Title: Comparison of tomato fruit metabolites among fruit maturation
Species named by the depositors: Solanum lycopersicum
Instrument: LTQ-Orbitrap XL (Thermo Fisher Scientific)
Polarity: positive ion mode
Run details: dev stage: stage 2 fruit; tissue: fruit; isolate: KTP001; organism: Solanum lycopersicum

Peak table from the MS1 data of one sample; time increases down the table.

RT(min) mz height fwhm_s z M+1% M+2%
78.52 327.083 4.5e4 10 - - -
78.55 199.187 5.3e4 18 - - -
78.59 540.947 4.4e4 29 - - -
78.62 327.077 3.4e4 12 - - -
78.78 235.175 6.0e4 12 - - -
78.84 535.271 4.0e4 16 - - -
78.91 199.190 4.6e4 53 - - -
79.17 184.986 3.2e4 229 - - -
79.33 235.184 8.3e4 20 - - -
79.33 235.176 7.3e4 27 - - -
79.56 199.191 4.8e4 20 - - -
79.79 327.077 5.0e4 18 - - -
79.95 199.187 3.4e4 18 - - -
80.05 235.185 9.4e4 27 - - -
80.05 378.044 3.2e4 70 - - -
80.28 540.612 5.3e4 27 3 99 -
80.28 535.271 4.0e4 10 - - -
80.37 235.175 4.3e4 43 - - -
80.37 199.191 3.8e4 24 - - -
80.47 534.937 4.9e4 22 - - -
80.47 811.919 3.5e4 14 - - -
80.70 327.099 3.7e4 29 - - -
80.80 776.232 5.4e4 14 1 58 43
80.80 235.188 4.1e4 47 - - -
80.80 740.522 4.0e4 26 1 57 -
80.83 199.193 3.9e4 20 - - -
81.06 199.194 3.2e4 37 - - -
81.13 199.195 4.0e4 31 - - -
81.16 235.175 5.3e4 18 - - -
81.22 327.099 3.4e4 25 - - -
81.29 444.405 4.8e4 22 1 28 -
81.36 315.253 3.3e4 20 - - -
81.42 540.612 4.8e4 25 - - -
81.55 235.185 7.7e4 14 - - -
81.55 235.175 6.7e4 43 - - -
81.62 199.199 4.6e4 18 - - -
81.68 327.086 3.4e4 14 - - -
81.68 235.169 3.2e4 22 - - -
81.75 545.944 3.6e4 10 - - -
81.81 235.186 7.2e4 43 1 16 -
82.01 235.187 4.6e4 43 - - -
82.14 199.198 3.5e4 28 - - -
82.40 327.097 3.1e4 16 - - -
82.83 104.107 8.2e4 53 - - -
82.83 235.175 6.4e4 32 - - -
83.09 199.196 4.4e4 41 - - -
83.13 235.175 5.7e4 18 - - -
83.13 327.097 3.4e4 12 - - -
83.19 235.169 3.7e4 14 - - -
83.19 235.192 3.2e4 12 - - -
83.32 327.108 3.3e4 28 - - -
83.45 235.175 7.3e4 32 - - -
83.45 199.198 3.7e4 28 - - -
84.01 235.187 4.0e4 32 - - -
84.15 235.185 9.5e4 29 1 15 -
84.15 235.175 9.1e4 8 - - -
84.15 235.175 7.7e4 45 - - -
84.18 199.197 3.3e4 10 - - -
84.21 850.251 4.7e4 14 1 61 62
84.34 235.171 3.4e4 26 - - -
84.34 199.199 3.3e4 35 - - -
84.57 199.201 3.9e4 35 - - -
84.96 235.176 8.4e4 24 - - -
85.06 102.091 2.5e5 476 - - -
85.06 536.165 3.9e4 14 - - -
85.16 199.203 3.8e4 12 - - -
85.32 199.205 3.8e4 10 - - -
85.32 327.108 3.4e4 12 - - -
85.49 235.185 6.1e4 20 - - -
85.52 235.169 3.6e4 35 - - -
85.52 235.191 3.4e4 16 - - -
85.59 235.176 7.6e4 28 - - -
85.62 199.205 4.2e4 22 - - -
85.75 199.207 4.0e4 12 - - -
85.95 235.185 1.1e5 24 - - -
85.95 376.046 3.3e4 28 - - -
85.98 327.110 4.2e4 22 - - -
86.05 199.207 3.7e4 16 - - -
86.11 235.187 6.1e4 26 - - -
86.21 235.176 7.4e4 16 - - -
86.31 199.211 4.1e4 20 - - -
86.41 327.110 3.5e4 28 - - -
86.41 307.990 3.2e4 18 - - -
86.60 235.188 4.1e4 26 - - -
86.70 629.503 7.3e4 879 - - -
86.73 679.439 3.5e4 77 - - -
86.77 312.998 4.2e4 912 - - -
86.77 380.337 3.5e4 798 - - -
86.90 716.552 1.2e5 975 - - -
86.90 925.270 5.0e4 12 1 51 27
86.93 584.473 2.0e5 1071 1 37 -
86.93 924.270 4.9e4 14 - - -
86.96 421.352 4.1e4 792 - - -
86.96 350.326 3.3e4 197 - - -
87.00 235.189 3.8e4 23 - - -
87.00 327.106 3.2e4 12 - - -
87.09 327.098 3.7e4 10 - - -
87.52 378.044 4.0e4 51 - - -
87.59 235.175 8.1e4 69 - - -
87.65 104.107 1.0e5 140 - - -
87.68 199.215 3.8e4 10 - - -
87.72 235.184 1.1e5 47 - - -
87.72 376.030 4.0e4 10 - - -
87.91 378.045 3.5e4 43 - - -
87.95 610.184 2.2e5 14 1 42 25
87.95 311.001 1.3e5 1089 - - -
87.95 309.004 1.2e5 1571 - - -
87.95 703.540 6.8e4 918 - - -
87.95 199.219 4.2e4 24 - - -
87.95 649.428 3.5e4 16 1 36 -
88.01 235.175 6.4e4 18 - - -
88.14 540.447 2.1e5 1069 - - -
88.37 235.185 1.0e5 79 1 19 -
88.37 235.175 6.4e4 18 - - -
88.37 562.540 3.3e4 34 1 46 -
88.44 1038.485 1.2e5 16 1 60 76
88.47 897.627 1.4e5 16 1 69 24
88.47 750.522 8.7e4 14 1 47 13
88.47 764.538 8.4e4 16 1 53 -
88.47 708.511 6.9e4 18 1 58 10
88.47 694.496 5.6e4 16 1 44 -
88.47 685.435 3.9e4 12 1 36 -
88.47 327.103 3.5e4 45 - - -
88.57 600.468 1.0e5 829 - - -
88.57 199.221 3.6e4 14 - - -
88.60 235.187 8.9e4 20 - - -
88.60 235.175 7.4e4 12 - - -
88.70 327.108 3.4e4 39 - - -
88.77 376.030 3.8e4 18 - - -
88.80 235.176 1.2e5 8 - - -
88.90 615.487 9.7e4 881 - - -
89.03 199.216 4.2e4 39 - - -
89.10 620.582 3.6e4 37 1 39 -
89.13 998.289 3.8e4 14 1 74 51
89.29 518.514 3.4e4 28 1 30 -
89.49 235.176 1.0e5 35 - - -
89.62 1102.699 6.9e4 944 - - -
89.65 382.029 7.9e4 1602 - - -
89.65 235.190 4.1e4 20 - - -
89.78 199.215 3.9e4 47 - - -
89.95 628.499 2.2e5 999 - - -
89.95 576.556 3.9e4 43 - - -
89.98 424.363 6.5e4 847 - - -
90.05 235.176 1.3e5 16 - - -
90.05 235.185 8.7e4 35 - - -
90.11 537.535 4.9e4 33 1 43 -
90.18 760.578 7.3e4 692 - - -
90.21 199.216 4.0e4 41 - - -
90.37 684.203 1.3e5 16 1 43 28
90.60 327.127 3.2e4 16 - - -
90.67 235.175 6.4e4 35 - - -
90.77 199.218 3.7e4 18 - - -
90.80 235.176 5.0e4 8 - - -
90.93 532.530 3.8e4 26 1 32 -
90.96 512.415 1.0e5 900 - - -
91.00 658.510 2.4e5 879 1 37 -
91.00 672.526 1.9e5 912 - - -
91.00 702.536 1.8e5 881 - - -
91.00 235.176 1.1e5 24 - - -
91.00 644.494 8.8e4 881 - - -
91.00 747.566 5.3e4 637 - - -
91.00 376.045 4.0e4 10 - - -
91.03 235.185 7.3e4 71 - - -
91.13 199.219 3.6e4 35 - - -
91.36 199.219 3.7e4 18 - - -
91.52 673.529 6.5e4 825 - - -
91.82 811.919 4.0e4 49 - - -
91.88 199.220 3.5e4 24 - - -
91.88 235.171 3.4e4 35 - - -
91.92 235.176 9.7e4 14 - - -
91.92 327.150 3.1e4 14 - - -
91.98 438.379 1.9e5 879 - - -
91.98 571.461 8.9e4 881 - - -
91.98 199.220 3.8e4 18 - - -
92.11 790.589 4.6e4 487 - - -
92.14 235.187 5.9e4 35 - - -
92.21 347.316 4.3e4 662 - - -
92.24 327.144 3.2e4 8 - - -
92.31 235.176 7.5e4 41 - - -
92.70 811.418 1.1e5 169 - - -
92.77 818.914 4.9e4 53 - - -
92.87 483.408 7.5e4 823 - - -
92.87 199.219 3.9e4 24 - - -
92.87 327.143 3.9e4 22 - - -
92.90 453.398 4.2e4 818 - - -
92.93 497.424 6.3e4 825 1 11 -
92.93 439.382 6.1e4 458 - - -
92.93 601.471 4.5e4 179 - - -
92.93 235.194 3.8e4 20 - - -
92.93 235.166 3.7e4 37 - - -
93.16 199.221 4.6e4 12 - - -
93.19 482.405 2.5e5 1038 - - -
93.23 526.431 2.5e5 1138 1 34 -
93.23 363.310 4.4e4 762 1 19 -
93.23 364.342 4.1e4 633 1 22 -
93.42 235.170 4.2e4 24 - - -
93.49 235.175 1.1e5 39 - - -
93.52 378.045 4.2e4 45 - - -
93.59 732.547 4.2e4 757 - - -
93.62 235.189 3.8e4 53 - - -
93.62 235.168 3.4e4 18 - - -
93.65 199.219 3.8e4 92 - - -
93.75 236.178 6.3e4 596 - - -
93.82 235.185 9.2e4 47 1 16 -
93.85 235.175 8.6e4 26 - - -
93.85 313.992 3.5e4 845 - - -
94.01 556.442 9.7e4 934 - - -
94.01 541.450 6.3e4 794 - - -
94.01 327.143 3.6e4 12 - - -
94.04 1125.685 4.6e4 692 1 35 -
94.11 717.555 5.2e4 802 - - -
94.14 394.353 7.7e4 831 - - -
94.18 746.562 9.7e4 987 - - -
94.31 625.275 8.1e4 1132 - - -
94.31 758.222 6.2e4 22 1 50 30
94.37 327.129 3.3e4 14 - - -
94.50 645.498 3.3e4 825 - - -
94.54 235.185 9.4e4 65 1 14 84
94.54 235.174 8.5e4 25 - - -
94.70 235.185 7.7e4 57 - - -
94.73 235.176 7.2e4 31 - - -
94.86 1123.678 2.0e5 692 1 69 -
94.86 1101.696 9.5e4 1261 - - -
94.86 613.275 3.7e4 486 - - -
94.90 608.268 5.7e4 650 - - -
95.35 235.176 9.3e4 10 - - -
95.42 199.211 3.3e4 18 - - -
95.48 327.134 3.5e4 12 - - -
95.55 239.149 4.1e4 713 - - -
95.65 235.188 4.2e4 33 - - -
95.75 235.169 4.4e4 10 - - -
95.75 235.192 3.9e4 16 - - -
95.75 577.789 3.2e4 6 - - -
96.00 235.172 5.7e4 16 - - -
96.00 557.445 3.2e4 448 - - -
96.14 235.186 6.6e4 16 - - -
96.20 565.567 3.8e4 31 1 33 -
96.30 468.389 8.8e4 863 - - -
96.30 1119.726 7.6e4 737 - - -
96.30 688.521 6.7e4 839 - - -
96.30 333.300 4.0e4 879 - - -
96.33 376.046 3.3e4 84 - - -
96.36 235.176 1.0e5 61 - - -
96.53 235.185 1.2e5 31 1 8 10
96.53 235.189 5.3e4 25 1 18 -
96.63 1139.652 3.6e4 637 - - -
96.66 199.209 4.3e4 12 - - -
96.66 235.169 4.0e4 22 - - -
96.86 818.412 6.6e4 24 - - -
96.92 235.191 4.3e4 22 - - -
96.92 199.210 4.1e4 18 - - -
96.99 236.178 5.3e4 117 - - -
97.05 235.176 8.7e4 24 - - -
97.18 235.173 4.8e4 26 - - -
97.28 199.210 3.5e4 12 - - -
97.41 199.206 4.1e4 20 - - -
97.41 235.192 4.1e4 41 - - -
97.44 235.176 9.9e4 20 - - -
97.61 1118.723 1.2e5 764 - - -
97.61 235.186 8.1e4 31 1 22 -
97.61 235.176 7.3e4 16 - - -
97.74 235.189 3.3e4 22 - - -
97.77 235.191 3.6e4 20 - - -
97.77 235.169 3.5e4 20 - - -
97.93 182.962 2.1e5 12 - - -
97.93 125.986 1.9e5 6 1 17 -
97.93 138.091 1.7e5 9 - - -
97.93 223.988 1.6e5 10 - - -
97.93 313.905 6.4e4 5 - - -
97.96 140.962 2.3e5 6 - - -
97.96 124.964 2.2e5 6 - - -
97.96 273.917 2.0e5 5 - - -
97.96 145.954 1.8e5 6 - - -
97.96 181.988 1.6e5 5 - - -
97.96 111.522 1.6e5 6 - - -
97.96 142.991 1.4e5 5 - - -
97.96 144.982 1.2e5 381 - - -
97.96 141.983 1.2e5 6 - - -
97.96 138.980 1.1e5 6 - - -
97.96 188.979 1.0e5 5 - - -
97.96 171.992 8.8e4 5 - - -
97.96 291.885 8.2e4 6 - - -
97.96 151.035 7.1e4 9 - - -
97.96 100.957 6.1e4 5 - - -
97.96 288.892 5.8e4 5 - - -
97.96 248.863 5.5e4 6 - - -
97.96 146.980 5.2e4 17 - - -
97.96 114.956 4.5e4 6 - - -
97.96 577.534 3.2e4 10 - - -
97.99 289.889 2.1e5 6 - - -
97.99 115.964 1.6e5 6 - - -
97.99 230.890 1.5e5 6 - - -
97.99 199.208 7.2e4 12 - - -
97.99 327.101 6.2e4 8 - - -
97.99 195.993 6.1e4 18 - - -
97.99 154.967 6.1e4 21 - - -
97.99 103.956 5.1e4 8 - - -
97.99 577.593 4.4e4 6 - - -
97.99 140.976 3.8e4 4 - - -
97.99 577.579 3.5e4 5 - - -
97.99 376.820 3.2e4 6 - - -
98.01 163.991 6.9e4 9 - - -
98.01 110.009 4.3e4 30 - - -
98.01 577.645 4.0e4 11 - - -
98.01 138.995 3.8e4 9 - - -
98.04 246.862 7.0e4 20 - - -
98.04 327.107 4.0e4 17 - - -
98.07 287.889 2.5e5 21 - - -
98.07 607.265 1.6e5 803 - - -
98.07 180.990 7.8e4 36 - - -
98.07 327.121 4.5e4 6 - - -
98.07 140.951 4.4e4 15 - - -
98.09 172.956 1.4e5 22 - - -
98.09 154.990 1.2e5 30 - - -
98.09 139.963 1.0e5 32 - - -
98.09 174.953 4.6e4 18 - - -
98.09 285.893 3.7e4 16 - - -
98.09 327.111 3.6e4 10 - - -
98.09 577.570 3.3e4 12 - - -
98.09 577.545 3.1e4 23 - - -
98.12 173.030 1.1e5 66 - - -
98.12 199.205 6.7e4 19 - - -
98.12 120.969 5.2e4 22 - - -
98.12 275.938 4.3e4 51 - - -
98.12 111.968 4.0e4 34 - - -
98.12 142.959 3.5e4 49 - - -
98.12 178.009 3.2e4 46 - - -
98.15 150.020 5.1e4 22 - - -
98.15 131.930 4.5e4 17 - - -
98.18 235.184 1.3e5 8 1 10 -
98.18 249.939 8.0e4 29 - - -
98.18 147.031 7.0e4 38 - - -
98.18 199.975 4.1e4 14 - - -
98.18 109.022 3.6e4 23 - - -
98.18 577.691 3.3e4 43 - - -
98.21 239.995 5.1e4 33 - - -
98.23 327.099 5.3e4 14 - - -
98.26 577.669 3.9e4 31 - - -
98.26 129.507 3.8e4 29 - - -
98.26 199.202 3.8e4 21 - - -
98.29 578.106 3.5e4 16 - - -
98.32 247.943 7.4e4 55 - - -
98.32 577.748 5.1e4 18 - - -
98.32 145.035 4.2e4 37 - - -
98.35 199.207 7.3e4 12 - - -
98.35 327.081 6.5e4 23 - - -
98.35 577.902 3.9e4 14 - - -
98.35 577.943 3.8e4 18 - - -
98.41 577.771 5.0e4 14 - - -
98.41 577.891 4.4e4 14 - - -
98.44 150.014 8.6e4 66 - - -
98.47 130.008 2.0e5 32 - - -
98.47 195.088 1.6e5 25 - - -
98.47 327.085 5.7e4 7 - - -
98.47 577.854 4.2e4 25 - - -
98.50 192.061 4.3e4 49 - - -
98.50 577.988 3.2e4 31 - - -
98.53 171.035 5.0e4 41 - - -
98.53 327.068 4.5e4 9 - - -
98.56 176.013 8.5e4 81 - - -
98.59 577.801 3.3e4 11 - - -
98.62 235.176 7.3e4 30 - - -
98.62 199.029 6.3e4 72 - - -
98.62 102.090 3.2e4 7 - - -
98.65 200.996 6.2e4 70 - - -
98.65 148.019 3.4e4 45 - - -
98.65 577.607 3.2e4 27 - - -
98.68 127.039 2.4e5 80 - - -
98.68 110.060 4.7e4 55 - - -
98.68 577.973 4.5e4 9 - - -
98.71 577.911 3.6e4 41 - - -
98.77 116.976 7.1e4 96 - - -
98.77 327.070 3.4e4 20 - - -
98.83 195.088 2.3e5 24 - - -
98.83 327.063 6.3e4 7 - - -
98.83 577.730 4.3e4 11 - - -
98.83 235.175 3.4e4 24 - - -
98.99 577.803 3.3e4 24 - - -
99.05 195.088 2.3e5 13 - - -
99.05 577.697 3.6e4 40 - - -
99.05 577.629 3.6e4 20 - - -
99.14 327.067 3.6e4 20 - - -
99.14 577.718 3.4e4 13 - - -
99.17 199.200 6.6e4 44 - - -
99.17 577.873 4.4e4 16 - - -
99.20 577.593 3.6e4 28 3 59 -
99.23 577.666 3.5e4 39 - - -
99.26 163.133 2.3e5 51 - - -
99.29 327.053 5.9e4 9 - - -
99.42 327.040 3.9e4 11 - - -
99.51 327.048 6.2e4 20 - - -
99.51 577.721 4.1e4 9 3 57 -
99.57 235.185 6.3e4 37 - - -
99.63 577.881 4.0e4 17 - - -
99.66 199.194 5.1e4 28 - - -
99.66 235.187 3.7e4 11 - - -
99.69 327.056 5.2e4 17 - - -
99.72 577.865 3.5e4 11 - - -
